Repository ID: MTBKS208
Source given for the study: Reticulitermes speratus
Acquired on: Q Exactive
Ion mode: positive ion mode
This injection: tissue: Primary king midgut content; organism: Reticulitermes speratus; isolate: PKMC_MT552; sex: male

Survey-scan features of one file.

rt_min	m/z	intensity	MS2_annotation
2.60	223.0965	1.0e5
2.64	304.2482	2.2e7
2.64	287.2216	6.5e6	2,2,4-Trimethyl-1,3-pentadienol diisobutyrate, C16H30O4 [M+H]+
2.64	224.1282	1.5e5
2.68	304.2665	1.3e5
2.73	320.2430	3.7e5	C16H34NO5+
2.76	234.1336	1.8e5	C10H20NO5+
2.76	253.1798	1.2e5	C15H25O3+
2.79	466.1755	4.3e5
2.79	304.2141	2.9e5
2.79	242.0348	1.1e5
2.79	449.1486	1.0e5
2.83	393.2859	7.3e6
2.83	376.2592	2.4e6
2.83	436.3170	3.3e5
2.99	435.1763	1.8e5	C21H27N2O8+
3.26	264.1957	1.6e5
3.49	332.9591	1.2e5
3.59	318.3001	1.0e5
3.63	274.2740	3.6e5
3.70	237.1849	1.2e5
3.87	355.8761	1.1e5
4.06	328.9151	2.7e5
4.06	287.8886	1.1e5
4.38	247.9432	1.5e5
4.49	387.1931	6.3e5
4.49	404.2196	2.9e5
4.60	343.2954	4.6e5	C19H39N2O3+
4.74	388.2118	1.1e5
5.32	304.2990	1.1e5
6.60	542.2069	1.6e5
6.98	270.3154	2.3e5
7.54	279.1591	1.0e6	C16H23O4+
7.54	301.1411	1.2e5
7.71	280.2635	1.7e5
7.74	296.2583	1.5e5	C18H34NO2+
7.82	237.0913	1.6e5
8.03	349.2849	1.3e5
8.48	708.4899	1.1e5
8.56	664.4635	1.3e5
